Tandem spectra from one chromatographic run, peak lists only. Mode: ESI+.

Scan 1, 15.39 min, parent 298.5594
140.927:17 167.044:4 199.926:25 240.303:42 255.147:44 268.290:39 270.241:78 279.835:100

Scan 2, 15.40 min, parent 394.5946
134.091:100 135.116:8 252.092:4 282.179:6 308.175:2 322.240:35 323.223:55 324.210:7 368.264:9

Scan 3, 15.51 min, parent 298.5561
166.959:42 268.209:100 279.084:43 282.334:48

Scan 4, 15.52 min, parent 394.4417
134.125:28 173.121:7 195.070:8 197.101:5 211.101:8 225.017:6 227.174:10 251.155:8 267.149:17 268.129:100 269.160:38 270.144:6 309.342:5 322.210:7 323.182:13 334.143:6 335.251:14 375.200:10

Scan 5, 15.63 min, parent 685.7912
288.122:59 331.116:54 409.178:50 428.977:71 489.897:76 493.211:100 511.334:62 516.112:74 543.053:48 543.310:48 549.370:43 593.116:49 597.295:71 627.241:53 649.232:67 665.210:58 683.300:76 683.459:50

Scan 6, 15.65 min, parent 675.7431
323.235:41 336.095:57 384.257:24 387.167:29 419.085:31 419.271:27 520.265:23 541.374:100 542.258:23 555.353:20 563.306:72 600.340:33 601.318:21 615.437:23 631.239:28 637.486:33 638.392:52 656.834:24

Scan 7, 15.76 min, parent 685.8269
371.157:36 372.181:22 381.209:14 387.230:32 419.245:15 429.209:100 430.049:16 586.225:13 595.741:14 597.283:20 598.177:19 611.242:19 612.286:23 624.241:13 640.391:31 665.298:18 666.351:17 683.374:66

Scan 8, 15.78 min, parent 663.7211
336.144:9 425.179:3 463.172:3 481.183:4 495.226:23 496.238:15 497.278:3 543.354:9 549.280:10 551.286:77 552.253:34 553.281:3 594.256:3 607.292:100 607.746:4 608.292:27 630.383:3 661.422:4

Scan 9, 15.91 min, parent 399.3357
199.061:29 217.048:40 227.039:19 243.094:24 272.085:23 283.200:19 294.053:21 296.138:30 296.334:23 299.146:100 300.107:19 311.262:55 327.340:24 341.124:35 353.322:22 356.277:21 382.436:27 397.329:21

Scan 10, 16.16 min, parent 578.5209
376.362:9 392.293:7 405.268:7 406.270:6 420.304:8 518.390:7 532.421:90 533.423:37 533.706:8 534.413:42 534.607:6 535.470:12 536.378:18 537.394:8 550.422:100 551.453:44 560.451:31 561.370:14

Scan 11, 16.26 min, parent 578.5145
405.207:22 406.282:13 423.350:15 447.268:23 489.222:22 492.521:15 532.382:62 533.342:26 534.480:46 535.331:80 536.296:26 550.438:100 551.423:30 559.456:21 560.243:28 560.497:32 561.382:17 576.384:81

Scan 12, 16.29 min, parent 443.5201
203.043:13 247.065:13 261.063:100 272.982:19 274.887:15 290.178:14 306.808:31 309.068:37 327.117:15 345.165:14 363.240:24 385.192:84 388.320:21 397.059:21 399.225:23 425.336:19 426.284:21 427.359:29

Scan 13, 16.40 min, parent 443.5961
229.132:34 261.089:74 271.085:66 306.754:38 308.773:34 331.147:33 374.727:39 382.283:45 383.275:63 385.234:100 386.309:40 397.237:41 399.144:98 425.130:39 426.286:59 427.167:75 428.150:32 441.330:34

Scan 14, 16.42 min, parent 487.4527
197.081:17 264.121:35 287.191:17 291.079:17 305.184:53 310.292:19 420.729:16 426.115:26 429.223:38 431.335:20 441.413:21 443.241:19 467.362:18 468.208:17 470.243:21 470.488:18 471.264:48 485.359:100

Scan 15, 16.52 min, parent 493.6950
267.115:2 269.076:18 298.263:4 381.210:100 382.246:26 383.165:3 477.351:2

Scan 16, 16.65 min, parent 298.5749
199.960:31 231.230:4 250.773:29 254.303:31 263.142:6 264.085:23 270.261:100 279.179:24

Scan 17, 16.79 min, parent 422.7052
134.089:18 135.022:3 148.127:11 149.030:2 162.175:3 195.072:2 296.228:5 321.161:4 322.235:7 323.178:4 336.234:100 337.242:36 338.294:8 350.243:9 351.315:10 366.272:2 377.277:6

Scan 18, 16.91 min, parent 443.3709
161.069:27 213.223:24 255.197:26 256.147:26 261.106:100 275.797:51 295.182:25 306.751:30 311.133:23 313.317:26 383.278:22 385.225:77 398.866:33 399.215:66 424.135:37 426.217:46 427.156:30 441.397:41

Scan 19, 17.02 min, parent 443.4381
201.118:29 261.053:100 271.022:35 274.967:34 306.761:26 311.267:59 357.080:39 379.202:37 384.244:27 385.226:73 386.402:28 397.213:28 398.208:45 399.216:94 424.275:53 426.273:44 427.202:74 441.406:58

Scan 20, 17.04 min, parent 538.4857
263.132:4 299.102:5 327.086:9 341.092:11 369.056:3 383.134:18 384.118:6 433.254:5 434.295:3 495.239:65 496.195:27 496.460:3 497.268:11 510.305:100 511.295:38 512.311:9 519.347:4 521.317:5

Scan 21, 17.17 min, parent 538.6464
263.062:6 311.302:10 327.138:19 341.089:8 383.110:18 384.088:8 425.140:5 433.276:7 449.379:13 471.167:7 477.460:7 493.341:6 495.237:58 496.233:20 510.291:100 511.281:35 512.201:6 520.472:8

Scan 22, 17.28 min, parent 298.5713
228.908:98 252.772:40 253.086:100 253.287:27 264.332:27 268.208:31 268.854:5 282.239:29

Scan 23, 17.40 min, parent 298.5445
100.050:9 216.981:3 233.084:100 240.241:23 254.258:14 254.736:4 269.115:13 271.177:8

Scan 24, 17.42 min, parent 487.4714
203.068:42 264.166:48 287.163:30 301.228:28 305.065:78 316.109:29 352.231:28 384.270:34 420.803:29 427.155:50 429.349:100 441.209:31 443.277:38 444.679:27 469.388:49 470.336:30 471.304:50 485.293:46

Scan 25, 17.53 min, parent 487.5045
201.026:37 264.063:76 269.153:35 305.104:100 376.219:33 415.208:41 419.460:32 429.197:51 431.261:34 441.049:77 442.245:53 444.357:35 445.184:32 469.393:50 470.398:40 471.104:81 477.180:36 485.196:30

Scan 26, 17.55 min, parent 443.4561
226.867:30 261.114:100 306.847:47 307.906:32 311.209:74 316.136:29 325.257:31 359.124:43 385.181:43 396.716:35 399.084:56 423.304:45 424.201:31 425.192:53 426.302:39 427.324:49 435.298:30 441.367:32

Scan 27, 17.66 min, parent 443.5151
175.057:43 187.128:42 243.938:40 261.013:89 278.914:100 306.811:88 308.824:53 311.336:50 313.014:43 316.027:43 357.173:53 384.276:76 385.268:75 396.953:68 397.261:70 398.880:98 400.184:46 420.810:46

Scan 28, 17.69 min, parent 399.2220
147.022:42 168.147:46 198.999:71 217.047:59 271.072:38 283.345:41 296.249:95 299.137:100 311.296:51 337.389:37 341.201:71 351.722:38 352.276:42 353.990:48 374.089:40 375.651:42 381.160:53 382.139:50

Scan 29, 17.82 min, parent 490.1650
203.072:4 231.024:5 249.042:18 251.083:8 291.090:100 292.100:17 293.082:8 377.267:5 382.408:13 383.329:6 447.249:24 447.403:8 448.276:13 461.292:8 462.320:21 471.269:4 472.363:7 488.292:6

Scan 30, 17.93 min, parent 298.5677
138.959:84 160.052:8 200.022:30 216.896:28 236.740:16 240.834:100 250.741:38 253.928:32 255.178:22 255.989:91 256.256:30 268.334:8 269.209:53 273.709:9 278.208:8 280.791:67 286.742:10 290.303:26

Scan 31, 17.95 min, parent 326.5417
177.053:3 186.223:100 187.023:4 194.984:3 243.116:4 271.120:5 279.122:3 283.803:3 301.790:6 302.908:3 303.831:7 307.122:4 308.218:11 310.130:6 310.928:3 322.771:4 324.682:4

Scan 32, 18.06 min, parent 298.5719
111.138:45 113.128:40 139.960:44 158.021:35 197.085:45 198.984:54 212.147:48 237.089:24 251.959:26 256.209:46 262.303:73 263.147:49 267.084:47 269.272:22 279.004:61 279.235:32 281.084:100 288.926:29

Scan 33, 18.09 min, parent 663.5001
218.150:10 336.115:39 448.279:12 449.261:23 495.215:39 496.156:8 549.238:64 550.212:14 551.244:69 552.305:25 607.268:100 608.214:27 608.552:12 640.108:7 643.112:8 645.104:6 646.260:7 661.381:9

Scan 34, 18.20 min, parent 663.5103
336.080:64 337.092:18 449.226:26 495.280:33 496.313:10 543.320:33 549.186:69 550.183:15 551.315:97 552.262:64 583.302:10 607.329:100 607.823:11 608.259:26 618.566:12 619.171:8 646.537:8 647.421:9

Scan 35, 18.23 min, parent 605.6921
308.241:58 395.349:100 434.295:48 437.246:77 440.962:50 467.094:48 489.742:51 521.491:48 524.881:56 545.835:60 547.117:53 547.928:61 561.230:66 583.361:51 585.180:65 585.832:61 587.431:62 590.426:54

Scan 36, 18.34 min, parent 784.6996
543.990:41 551.803:43 569.584:61 650.337:48 668.147:40 678.740:44 685.506:67 687.526:59 692.970:45 723.905:100 733.935:41 736.565:65 738.462:51 747.689:54 759.814:65 766.521:57 767.168:47 775.272:62

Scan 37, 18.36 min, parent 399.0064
147.022:10 241.113:8 272.096:12 282.115:9 310.121:100 311.016:7 376.683:8 379.247:8 381.144:10 381.331:10 382.395:8 391.397:15 392.083:8 392.443:11 393.000:13 395.818:15 396.737:7 397.116:16

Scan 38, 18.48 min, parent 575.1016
412.191:6 455.277:100 456.320:31 471.257:10 495.323:31 496.261:7 513.697:13 514.717:17 515.728:8 527.649:20 530.510:6 533.220:7 536.157:7 537.090:5 539.125:6 539.612:11 550.372:7 558.402:5

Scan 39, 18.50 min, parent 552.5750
359.837:13 361.864:100 362.846:12 471.693:10 473.198:10 491.135:11 491.374:7 491.827:18 492.120:11 492.543:10 492.796:9 493.011:9 494.115:9 496.248:11 497.835:8 523.914:14 534.320:8 550.765:9

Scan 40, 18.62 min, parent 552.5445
359.837:14 361.861:100 362.855:13 455.187:19 490.188:12 490.687:10 491.286:16 491.493:17 491.868:13 492.453:22 492.824:12 493.273:11 493.893:13 494.193:11 494.811:18 501.577:12 521.556:10 523.325:12

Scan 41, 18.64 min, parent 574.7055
411.224:8 455.339:100 456.295:34 495.323:15 513.685:28 514.668:21 515.071:7 527.680:34 528.989:10 533.405:10 534.300:14 534.894:11 535.417:8 537.711:9 538.293:8 547.339:12 550.598:7 555.395:8

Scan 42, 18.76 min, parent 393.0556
148.964:73 176.834:26 225.144:34 251.030:35 267.085:58 268.118:100 269.140:30 279.001:58 280.834:24 293.102:24 334.151:53 335.177:38 356.330:27 370.921:35 373.266:25 376.089:33 376.328:61 377.269:54

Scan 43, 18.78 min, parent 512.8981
455.227:33 485.874:33 487.423:26 487.840:38 488.941:29 491.486:45 492.448:29 492.875:43 493.223:43 504.013:34 504.420:26 504.675:31 505.920:34 506.713:44 507.169:26 509.113:27 510.136:33 511.223:100

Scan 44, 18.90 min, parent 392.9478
113.116:25 148.987:60 149.980:19 211.008:28 251.114:40 267.094:69 268.220:100 269.146:67 279.111:48 281.163:22 335.078:36 350.256:52 365.868:28 373.136:34 375.053:23 375.344:46 376.284:28 384.178:20

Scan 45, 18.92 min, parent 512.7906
485.422:42 486.906:69 488.525:46 490.151:65 491.440:41 491.952:53 492.240:82 492.667:87 494.861:54 495.295:57 497.463:58 503.202:39 503.942:61 504.477:47 504.893:44 505.189:38 506.175:73 511.209:100

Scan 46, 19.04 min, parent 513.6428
473.989:52 484.887:56 486.393:51 489.732:56 490.303:66 490.918:60 491.285:88 491.756:66 492.492:61 494.086:73 495.543:100 496.269:63 497.583:49 504.362:67 504.579:54 505.757:85 506.849:65 509.666:55

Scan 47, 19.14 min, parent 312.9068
103.079:27 122.944:21 132.897:39 134.021:24 137.167:100 159.099:61 161.178:23 181.084:15 197.053:33 205.097:25 219.212:32 243.272:27 257.159:90 268.241:29 284.991:25 293.147:22 295.803:15 297.305:23

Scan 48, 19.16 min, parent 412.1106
150.077:44 261.157:44 273.335:45 287.288:46 288.758:32 293.990:25 324.109:53 336.084:27 367.272:31 368.053:26 393.056:51 393.315:100 394.209:97 395.365:57 399.022:27 400.711:35 404.812:39 410.133:32

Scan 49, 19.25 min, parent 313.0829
133.084:30 134.928:78 136.022:26 139.166:100 145.088:50 149.147:52 163.116:33 239.088:31 257.038:97 258.106:43 265.209:65 269.085:33 275.147:48 283.856:41 293.116:25 295.046:84 296.303:62 310.022:93

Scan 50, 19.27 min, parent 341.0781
111.145:81 117.084:31 123.053:44 167.129:70 171.192:52 193.116:43 203.209:44 205.029:36 224.147:31 233.241:38 237.084:40 247.218:43 265.234:100 282.272:30 285.241:64 300.709:46 323.834:31 336.803:38

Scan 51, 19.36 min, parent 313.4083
109.084:38 151.022:100 151.991:41 173.177:21 183.022:26 201.178:37 215.990:32 223.116:27 226.084:49 238.115:23 255.894:27 257.147:49 269.838:32 273.063:20 275.887:49 284.077:45 285.803:55 300.209:71

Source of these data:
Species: Fungi
MS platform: amaZon X
Preparation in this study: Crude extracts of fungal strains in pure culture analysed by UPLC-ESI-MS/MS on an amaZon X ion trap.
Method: UPLC-ESI-MS/MS, amaZon X
Setting: root endosphere isolate
Material: crude extract of pure fungal culture
Study: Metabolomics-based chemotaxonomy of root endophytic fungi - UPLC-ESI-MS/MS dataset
